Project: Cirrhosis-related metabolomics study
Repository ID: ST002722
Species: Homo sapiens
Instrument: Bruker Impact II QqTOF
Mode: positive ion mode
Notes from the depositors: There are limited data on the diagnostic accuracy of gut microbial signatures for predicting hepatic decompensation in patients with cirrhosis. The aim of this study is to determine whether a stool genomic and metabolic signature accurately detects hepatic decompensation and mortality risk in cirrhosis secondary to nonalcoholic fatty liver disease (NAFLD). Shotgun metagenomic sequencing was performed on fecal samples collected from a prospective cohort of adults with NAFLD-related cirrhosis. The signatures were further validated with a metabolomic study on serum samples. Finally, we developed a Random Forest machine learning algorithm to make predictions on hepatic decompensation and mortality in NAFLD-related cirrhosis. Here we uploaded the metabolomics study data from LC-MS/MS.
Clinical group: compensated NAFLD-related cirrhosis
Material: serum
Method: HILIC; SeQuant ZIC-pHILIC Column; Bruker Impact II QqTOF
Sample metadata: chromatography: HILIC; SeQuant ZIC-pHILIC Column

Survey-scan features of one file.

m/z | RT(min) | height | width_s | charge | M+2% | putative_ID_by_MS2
492.324 | 1.22 | 4.1e4 | 10 | 1 | 6 |
475.298 | 1.22 | 1.3e4 | 10 | 1 | 7 |
476.299 | 1.22 | 4.1e3 | 13 | 1 | - |
369.352 | 1.26 | 4.1e3 | 12 | 1 | - |
344.226 | 1.27 | 3.8e3 | 12 | 1 | - |
248.095 | 1.32 | 8.1e3 | 11 | - | - |
330.210 | 1.32 | 3.3e3 | 11 | 1 | - |
265.121 | 1.32 | 2.5e3 | 16 | - | - |
223.075 | 1.66 | 3.6e4 | 15 | 1 | 4 |
428.116 | 1.66 | 1.5e4 | 12 | 1 | - |
633.156 | 1.66 | 8.7e3 | 12 | 1 | 20 |
411.090 | 1.66 | 3.2e3 | 12 | - | - |
206.049 | 1.67 | 2.5e4 | 15 | 1 | 5 |
838.197 | 1.67 | 5.9e3 | 12 | - | - |
680.481 | 1.82 | 1.4e5 | 12 | 1 | 14 | C42H67NO4P+
663.454 | 1.82 | 4.8e4 | 12 | 1 | 14 | C42H64O4P+
565.411 | 1.87 | 1.3e4 | 15 | 2 | - |
776.518 | 1.87 | 1.2e4 | 12 | - | - |
514.376 | 1.87 | 1.0e4 | 18 | - | - |
594.430 | 1.87 | 9.5e3 | 15 | 2 | - |
485.354 | 1.87 | 8.5e3 | 15 | 2 | - |
492.363 | 1.87 | 6.1e3 | 15 | - | - |
463.343 | 1.87 | 5.6e3 | 15 | - | - |
612.522 | 1.87 | 4.5e3 | 12 | - | - |
576.409 | 1.87 | 3.2e3 | 12 | - | - |
548.379 | 1.92 | 3.4e4 | 18 | 1 | - |
393.286 | 1.92 | 3.1e4 | 24 | 1 | - |
602.429 | 1.92 | 2.6e4 | 18 | 2 | - |
631.449 | 1.92 | 2.4e4 | 15 | 2 | - |
646.456 | 1.92 | 2.4e4 | 18 | 2 | - |
675.476 | 1.92 | 2.4e4 | 18 | 2 | - |
573.408 | 1.92 | 2.2e4 | 18 | 2 | - |
624.442 | 1.92 | 2.2e4 | 18 | 2 | - |
653.463 | 1.92 | 2.0e4 | 18 | 2 | - |
580.416 | 1.92 | 2.0e4 | 15 | 2 | - |
558.403 | 1.92 | 2.0e4 | 15 | 2 | - |
609.437 | 1.92 | 2.0e4 | 15 | 2 | - |
660.471 | 1.92 | 1.8e4 | 15 | 2 | - |
595.421 | 1.92 | 1.8e4 | 18 | 2 | - |
551.395 | 1.92 | 1.7e4 | 15 | 2 | - |
544.389 | 1.92 | 1.7e4 | 18 | 2 | - |
529.382 | 1.92 | 1.6e4 | 15 | 2 | - |
587.423 | 1.92 | 1.6e4 | 18 | 2 | - |
536.390 | 1.92 | 1.4e4 | 18 | 2 | - |
638.458 | 1.92 | 1.4e4 | 15 | 2 | - |
566.402 | 1.92 | 1.3e4 | 18 | 2 | - |
682.985 | 1.92 | 1.3e4 | 15 | - | - |
616.443 | 1.92 | 1.2e4 | 15 | 2 | - |
500.361 | 1.92 | 1.2e4 | 18 | 2 | - |
522.373 | 1.92 | 1.2e4 | 18 | 2 | - |
507.369 | 1.92 | 1.2e4 | 18 | 2 | - |
711.502 | 1.92 | 1.1e4 | 18 | 2 | - |
689.490 | 1.92 | 9.8e3 | 15 | 2 | - |
376.260 | 1.92 | 9.5e3 | 18 | - | - |
478.348 | 1.92 | 9.2e3 | 15 | 2 | - |
534.366 | 1.92 | 8.9e3 | 18 | 1 | - |
537.382 | 1.92 | 8.3e3 | 21 | 2 | - |
667.476 | 1.92 | 8.2e3 | 15 | 2 | - |
338.342 | 1.92 | 7.1e3 | 21 | - | - |
645.464 | 1.92 | 6.7e3 | 15 | - | - |
740.524 | 1.92 | 5.8e3 | 15 | 2 | - |
456.335 | 1.92 | 5.6e3 | 15 | - | - |
908.637 | 1.92 | 4.9e3 | 21 | - | - |
449.327 | 1.92 | 4.7e3 | 15 | - | - |
623.449 | 1.92 | 4.7e3 | 12 | - | - |
696.490 | 1.92 | 4.6e3 | 24 | 2 | - |
267.172 | 1.92 | 4.3e3 | 12 | - | - |
281.248 | 1.92 | 4.0e3 | 12 | - | - |
113.060 | 1.92 | 3.9e3 | 24 | - | - |
769.536 | 1.92 | 3.4e3 | 36 | 2 | - |
317.268 | 1.92 | 3.2e3 | 12 | - | - |
562.394 | 1.92 | 3.2e3 | 15 | - | - |
607.428 | 1.92 | 2.7e3 | 15 | - | - |
595.495 | 1.92 | 2.6e3 | 12 | - | - |
520.348 | 1.97 | 3.5e4 | 21 | 1 | - |
690.484 | 1.97 | 2.1e4 | 21 | 2 | - |
719.502 | 1.97 | 2.0e4 | 21 | 2 | - |
617.435 | 1.97 | 1.9e4 | 18 | 2 | - |
704.496 | 1.97 | 1.9e4 | 21 | 2 | - |
697.489 | 1.97 | 1.9e4 | 18 | 2 | - |
632.445 | 1.97 | 1.8e4 | 21 | 2 | - |
668.469 | 1.97 | 1.7e4 | 18 | 2 | - |
588.416 | 1.97 | 1.7e4 | 18 | 2 | - |
734.510 | 1.97 | 1.7e4 | 21 | 2 | - |
748.522 | 1.97 | 1.7e4 | 21 | 2 | - |
639.449 | 1.97 | 1.7e4 | 18 | 2 | - |
661.461 | 1.97 | 1.6e4 | 18 | 2 | - |
741.516 | 1.97 | 1.5e4 | 18 | 2 | - |
712.496 | 1.97 | 1.5e4 | 18 | 2 | - |
792.554 | 1.97 | 1.5e4 | 27 | 2 | - |
683.475 | 1.97 | 1.5e4 | 15 | 2 | - |
726.509 | 1.97 | 1.5e4 | 18 | 2 | - |
610.430 | 1.97 | 1.3e4 | 18 | 2 | - |
763.530 | 1.97 | 1.3e4 | 21 | 2 | - |
770.537 | 1.97 | 1.2e4 | 18 | 2 | - |
603.422 | 1.97 | 1.2e4 | 15 | 2 | - |
733.516 | 1.97 | 1.2e4 | 21 | 2 | - |
777.539 | 1.97 | 1.1e4 | 21 | - | - |
654.456 | 1.97 | 1.1e4 | 18 | 2 | - |
756.523 | 1.97 | 1.1e4 | 18 | 2 | - |
559.393 | 1.97 | 1.1e4 | 15 | 2 | - |
785.543 | 1.97 | 1.1e4 | 18 | 2 | - |
755.530 | 1.97 | 1.0e4 | 18 | 2 | - |
806.567 | 1.97 | 1.0e4 | 21 | 2 | - |
625.437 | 1.97 | 1.0e4 | 21 | 1 | 30 |
762.535 | 1.97 | 9.8e3 | 21 | 2 | - |
821.570 | 1.97 | 9.6e3 | 21 | 2 | - |
530.378 | 1.97 | 9.2e3 | 21 | 2 | - |
799.555 | 1.97 | 9.1e3 | 18 | 1 | 47 |
515.367 | 1.97 | 8.8e3 | 24 | 2 | - |
894.622 | 1.97 | 6.9e3 | 21 | - | - |
784.550 | 1.97 | 6.4e3 | 24 | 2 | - |
828.578 | 1.97 | 6.2e3 | 21 | 2 | - |
531.356 | 1.97 | 6.2e3 | 27 | - | - |
486.352 | 1.97 | 6.1e3 | 18 | - | - |
471.340 | 1.97 | 6.0e3 | 18 | 2 | - |
938.653 | 1.97 | 5.9e3 | 15 | - | - |
503.322 | 1.97 | 4.9e3 | 21 | - | - |
924.638 | 1.97 | 4.8e3 | 30 | - | - |
864.613 | 1.97 | 4.7e3 | 24 | - | - |
952.666 | 1.97 | 4.7e3 | 24 | - | - |
835.584 | 1.97 | 4.6e3 | 27 | 2 | - |
851.093 | 1.97 | 4.5e3 | 15 | 2 | - |
791.553 | 1.97 | 4.4e3 | 24 | - | - |
872.603 | 1.97 | 4.3e3 | 21 | 2 | - |
813.565 | 1.97 | 4.0e3 | 27 | 2 | - |
493.856 | 1.97 | 3.7e3 | 12 | - | - |
464.334 | 1.97 | 3.6e3 | 15 | - | - |
568.399 | 1.97 | 3.6e3 | 18 | - | - |
857.596 | 1.97 | 3.6e3 | 27 | 2 | - |
996.698 | 1.97 | 3.3e3 | 15 | - | - |
457.326 | 1.97 | 3.2e3 | 24 | - | - |
895.114 | 1.97 | 3.0e3 | 12 | - | - |
968.665 | 1.97 | 2.9e3 | 21 | - | - |
651.123 | 1.97 | 2.8e3 | 18 | 3 | - |
592.415 | 1.97 | 2.7e3 | 18 | - | - |
597.418 | 1.97 | 2.6e3 | 15 | - | - |
549.055 | 1.97 | 2.5e3 | 15 | - | - |
492.317 | 2.02 | 1.9e4 | 21 | 1 | - |
778.539 | 2.02 | 1.4e4 | 21 | 1 | 36 |
836.583 | 2.02 | 1.0e4 | 18 | 2 | - |
506.333 | 2.02 | 1.0e4 | 21 | - | - |
807.558 | 2.02 | 8.9e3 | 21 | 2 | - |
814.563 | 2.02 | 8.4e3 | 15 | 2 | - |
880.608 | 2.02 | 7.3e3 | 27 | - | - |
843.582 | 2.02 | 7.1e3 | 18 | 2 | - |
640.443 | 2.02 | 7.0e3 | 18 | 2 | - |
545.381 | 2.02 | 6.8e3 | 24 | - | - |
865.597 | 2.02 | 6.3e3 | 21 | 2 | - |
779.037 | 2.02 | 5.9e3 | 18 | 2 | - |
523.367 | 2.02 | 5.5e3 | 18 | 2 | - |
858.591 | 2.02 | 5.3e3 | 18 | 2 | - |
801.050 | 2.02 | 5.2e3 | 15 | 2 | - |
647.950 | 2.02 | 5.1e3 | 18 | - | - |
830.070 | 2.02 | 5.0e3 | 15 | 2 | - |
923.639 | 2.02 | 4.5e3 | 21 | - | - |
887.609 | 2.02 | 4.5e3 | 18 | 2 | - |
879.611 | 2.02 | 4.0e3 | 24 | - | - |
479.338 | 2.02 | 4.0e3 | 18 | - | - |
655.449 | 2.02 | 3.9e3 | 27 | - | - |
896.613 | 2.02 | 3.9e3 | 18 | - | - |
641.780 | 2.02 | 3.8e3 | 21 | 3 | - |
982.681 | 2.02 | 3.6e3 | 24 | - | - |
612.428 | 2.02 | 3.6e3 | 21 | 3 | - |
563.729 | 2.02 | 3.4e3 | 12 | - | - |
578.402 | 2.02 | 3.4e3 | 27 | - | - |
646.784 | 2.02 | 3.3e3 | 15 | 3 | - |
552.889 | 2.02 | 3.3e3 | 15 | - | - |
593.082 | 2.02 | 3.3e3 | 12 | 3 | - |
675.803 | 2.02 | 3.3e3 | 18 | 3 | - |
636.445 | 2.02 | 3.3e3 | 30 | - | - |
631.776 | 2.02 | 3.2e3 | 15 | 3 | - |
508.861 | 2.02 | 3.2e3 | 12 | - | - |
475.291 | 2.02 | 3.0e3 | 15 | - | - |
916.630 | 2.02 | 3.0e3 | 12 | - | - |
573.735 | 2.02 | 2.8e3 | 15 | - | - |
603.085 | 2.02 | 2.6e3 | 21 | - | - |
559.060 | 2.02 | 2.6e3 | 12 | - | - |
685.143 | 2.02 | 2.5e3 | 21 | 3 | - |
583.076 | 2.02 | 2.5e3 | 12 | - | - |
464.286 | 2.07 | 1.2e4 | 21 | - | - |
604.423 | 2.07 | 9.3e3 | 21 | 1 | - |
560.396 | 2.07 | 8.7e3 | 21 | - | - |
648.450 | 2.07 | 8.2e3 | 21 | 1 | - |
478.301 | 2.07 | 8.2e3 | 21 | - | - |
750.516 | 2.07 | 7.6e3 | 24 | 1 | 35 |
516.368 | 2.07 | 7.4e3 | 18 | - | - |
692.475 | 2.07 | 7.3e3 | 24 | 1 | 38 |
736.505 | 2.07 | 6.5e3 | 24 | 1 | 39 |
794.544 | 2.07 | 6.1e3 | 21 | 1 | 48 |
772.530 | 2.07 | 4.3e3 | 27 | 1 | - |
909.627 | 2.07 | 4.2e3 | 24 | - | - |
538.375 | 2.07 | 3.9e3 | 27 | - | - |
743.514 | 2.07 | 3.7e3 | 27 | - | - |
582.401 | 2.07 | 3.7e3 | 18 | - | - |
494.344 | 2.07 | 3.6e3 | 21 | - | - |
637.108 | 2.07 | 3.5e3 | 18 | 3 | - |
699.479 | 2.07 | 3.5e3 | 18 | 3 | - |
707.494 | 2.07 | 3.5e3 | 33 | - | - |
618.927 | 2.07 | 3.4e3 | 18 | - | - |
